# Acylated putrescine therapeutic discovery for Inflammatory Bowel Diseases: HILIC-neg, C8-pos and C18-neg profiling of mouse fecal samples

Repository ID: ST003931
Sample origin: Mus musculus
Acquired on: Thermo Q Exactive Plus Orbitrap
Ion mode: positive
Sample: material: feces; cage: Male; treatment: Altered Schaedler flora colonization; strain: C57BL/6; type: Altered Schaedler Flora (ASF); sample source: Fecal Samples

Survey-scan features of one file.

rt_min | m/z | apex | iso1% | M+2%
0.51 | 236.071 | 7.6e6 | 11 | -
0.57 | 268.177 | 4.3e6 | 13 | 1
0.58 | 265.112 | 4.2e6 | 12 | 5
0.62 | 227.139 | 4.3e6 | 10 | -
0.62 | 267.134 | 2.6e6 | 15 | -
0.62 | 434.190 | 4.5e6 | 18 | 9
0.62 | 254.161 | 2.6e6 | 11 | -
0.64 | 230.158 | 2.3e6 | 6 | -
0.64 | 271.140 | 1.6e6 | 11 | -
0.65 | 271.123 | 2.2e6 | - | -
0.65 | 241.155 | 5.5e6 | 12 | -
0.65 | 229.155 | 2.0e7 | - | -
0.69 | 227.103 | 1.6e6 | 13 | 14
0.69 | 308.197 | 3.0e6 | 18 | -
0.69 | 230.043 | 1.6e6 | 12 | -
0.69 | 311.161 | 1.5e6 | 19 | -
0.69 | 246.207 | 1.5e6 | 16 | -
0.69 | 278.233 | 1.5e6 | - | -
0.70 | 493.282 | 3.8e7 | 32 | 5
0.70 | 613.284 | 1.9e7 | 31 | 8
0.70 | 438.240 | 1.2e7 | 26 | 4
0.70 | 220.118 | 3.1e6 | 8 | -
0.70 | 411.192 | 2.8e6 | 27 | -
0.70 | 430.211 | 2.6e6 | 27 | -
0.70 | 353.146 | 2.2e6 | 23 | 8
0.70 | 279.134 | 1.7e6 | 21 | -
0.70 | 468.250 | 1.6e6 | 27 | -
0.70 | 246.170 | 1.6e6 | 17 | -
0.70 | 611.268 | 1.4e6 | 41 | -
0.70 | 441.203 | 1.4e7 | 27 | 4
0.70 | 589.304 | 2.5e6 | 32 | -
0.70 | 498.289 | 2.0e6 | 32 | -
0.70 | 639.325 | 2.0e6 | 40 | -
0.70 | 505.280 | 1.5e6 | 22 | 15
0.70 | 319.127 | 1.4e6 | - | -
0.71 | 533.327 | 5.0e6 | 31 | 5
0.71 | 480.279 | 2.4e6 | 33 | -
0.71 | 516.301 | 1.4e6 | 28 | -
0.73 | 229.105 | 2.5e6 | 10 | -
0.73 | 287.147 | 2.8e6 | 14 | -
0.76 | 463.185 | 4.6e6 | 29 | -
2.26 | 493.281 | 3.4e6 | 32 | 5
2.56 | 438.239 | 8.8e6 | 28 | 4
2.56 | 460.220 | 7.3e6 | 28 | 4
2.76 | 236.071 | 9.5e6 | - | -
2.84 | 430.211 | 1.7e6 | - | -
3.03 | 433.173 | 1.2e7 | 25 | 4
3.03 | 411.191 | 7.7e6 | 25 | 4
3.04 | 873.368 | 2.2e6 | 53 | 16
3.05 | 463.184 | 3.7e7 | 26 | 4
3.05 | 441.202 | 3.1e7 | 27 | 4
3.05 | 903.379 | 4.3e6 | 59 | 17
3.05 | 499.255 | 2.1e6 | 27 | 5
3.07 | 270.170 | 1.4e6 | 15 | -
3.13 | 541.266 | 2.7e6 | 31 | 6
3.13 | 505.280 | 2.0e6 | 23 | -
3.13 | 488.253 | 1.4e6 | 24 | 3
3.20 | 636.268 | 1.5e6 | 41 | 10
3.21 | 589.303 | 1.4e6 | 33 | -
3.24 | 323.207 | 4.2e6 | 15 | 2
3.24 | 340.233 | 1.8e6 | 18 | -
3.26 | 353.146 | 2.9e6 | 28 | 4
3.28 | 611.267 | 2.3e6 | 33 | -
3.40 | 282.204 | 2.9e6 | - | -
3.43 | 541.266 | 3.1e6 | 29 | 7
3.43 | 607.274 | 1.9e6 | 38 | 6
3.43 | 563.248 | 1.6e6 | 30 | -
3.43 | 573.292 | 1.4e6 | 38 | -
3.44 | 585.292 | 7.0e6 | 35 | 6
3.44 | 603.303 | 1.8e6 | 35 | 5
3.44 | 613.283 | 6.9e7 | 30 | 9
3.44 | 618.238 | 3.1e6 | 33 | 10
3.44 | 462.267 | 1.7e6 | 29 | -
3.44 | 630.309 | 1.6e6 | 65 | -
3.45 | 398.275 | 1.0e7 | 20 | 3
3.45 | 381.248 | 3.1e6 | 18 | 3
3.47 | 489.307 | 7.3e6 | 30 | 4
3.47 | 511.256 | 2.3e6 | 28 | -
3.48 | 511.289 | 2.2e6 | 29 | 5
3.48 | 412.236 | 2.0e6 | 19 | -
3.49 | 533.326 | 2.4e7 | 30 | 4
3.49 | 480.278 | 9.5e6 | 29 | 3
3.49 | 516.300 | 6.2e6 | 30 | 2
3.49 | 498.289 | 5.9e6 | 28 | 3
3.50 | 244.191 | 3.4e6 | 14 | -
3.50 | 538.282 | 2.4e6 | 56 | 14
3.50 | 226.180 | 1.2e7 | 15 | 2
3.51 | 462.260 | 1.6e6 | - | -
3.51 | 266.173 | 5.2e6 | 14 | -
3.53 | 400.270 | 1.9e6 | 27 | -
3.59 | 402.285 | 2.7e6 | 25 | 3
3.60 | 545.334 | 2.7e6 | 32 | 6
3.61 | 456.317 | 1.6e7 | 24 | 4
3.62 | 266.173 | 7.6e6 | 14 | 1
3.63 | 226.180 | 2.0e7 | 14 | 1
3.63 | 244.191 | 5.5e6 | 14 | -
3.63 | 500.343 | 1.5e6 | 27 | 7
3.64 | 279.093 | 1.8e6 | 19 | -
3.65 | 228.196 | 2.6e7 | 14 | 1
3.65 | 282.204 | 1.7e7 | 15 | 1
